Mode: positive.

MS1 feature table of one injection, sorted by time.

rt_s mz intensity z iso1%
768 101.071 1.4e1 - -
769 556.448 1.4e1 - -
770 385.300 3.9e1 - -
771 111.525 3.6e1 - -
771 158.968 3.9e1 - -
771 165.991 1.5e1 - -
771 101.512 1.2e1 - -
772 512.420 2.1e1 - -
772 637.227 1.2e1 - -
772 112.519 2.8e1 - -
772 145.960 2.1e1 - -
772 140.965 1.3e1 - -
773 111.523 5.2e1 - -
774 141.001 2.9e1 - -
774 408.369 2.7e1 - -
774 223.989 1.7e1 - -
774 335.271 2.5e1 - -
774 101.016 1.2e1 - -
775 113.018 3.1e1 - -
775 115.966 2.9e1 - -
775 394.367 2.3e1 - -
776 140.954 1.4e1 - -
776 117.961 1.3e1 - -
776 144.989 1.1e1 - -
776 101.072 1.5e1 - -
777 340.371 2.7e1 - -
777 338.290 4.1e1 - -
777 712.489 2.0e1 - -
778 112.521 3.2e1 - -
778 128.956 1.7e1 - -
778 142.996 1.5e1 - -
778 341.372 1.1e1 - -
779 142.992 2.1e1 - -
779 385.297 4.1e1 - -
780 363.319 2.3e1 - -
780 468.409 1.6e1 - -
780 334.321 1.0e1 - -
781 158.963 2.7e1 - -
781 364.340 1.7e1 - -
781 101.509 1.5e1 - -
781 158.968 2.8e1 - -
781 125.971 1.2e1 - -
782 510.351 3.7e1 - -
782 464.231 1.6e1 - -
782 497.319 1.5e1 - -
782 245.890 1.5e1 - -
782 100.014 2.1e1 - -
782 154.968 2.0e1 - -
782 659.368 1.8e1 - -
783 545.384 3.4e1 - -
783 340.368 3.0e1 - -
783 895.512 2.7e1 - -
783 141.004 2.6e1 - -
783 429.321 2.2e1 - -
783 241.891 2.8e1 - -
783 466.235 2.1e1 - -
783 712.485 2.1e1 - -
783 319.289 1.6e1 - -
784 531.411 6.0e1 1 47
784 141.964 5.7e1 - -
784 873.526 5.0e1 - -
784 491.287 3.4e1 - -
784 693.456 1.5e1 - -
784 546.401 3.0e1 - -
784 113.018 2.9e1 - -
784 340.362 2.6e1 - -
784 142.997 1.3e1 - -
784 128.959 1.2e1 - -
784 742.483 1.2e1 - -
785 465.231 4.0e1 2 53
785 100.012 2.2e1 - -
785 165.997 1.7e1 - -
785 256.921 1.3e1 - -
785 243.888 3.1e1 - -
785 145.956 2.1e1 - -
786 113.969 3.3e1 - -
786 531.275 2.4e1 - -
787 182.972 4.5e1 - -
787 101.012 1.2e1 - -
787 245.886 1.4e1 - -
788 139.992 6.1e1 - -
788 712.463 1.1e1 - -
788 112.520 3.1e1 - -
788 223.994 2.6e1 - -
788 102.095 1.1e1 - -
789 143.963 4.9e1 - -
789 182.975 3.8e1 - -
789 491.185 2.6e1 - -
789 546.409 2.3e1 - -
789 532.414 1.7e1 - -
789 509.304 3.6e1 - -
790 154.968 1.8e1 - -
790 101.510 1.2e1 - -
791 113.967 3.6e1 - -
791 436.268 2.2e1 - -
792 158.965 3.1e1 - -
793 115.965 2.2e1 - -
793 165.991 1.8e1 - -
793 492.188 1.4e1 - -
793 141.963 6.0e1 - -
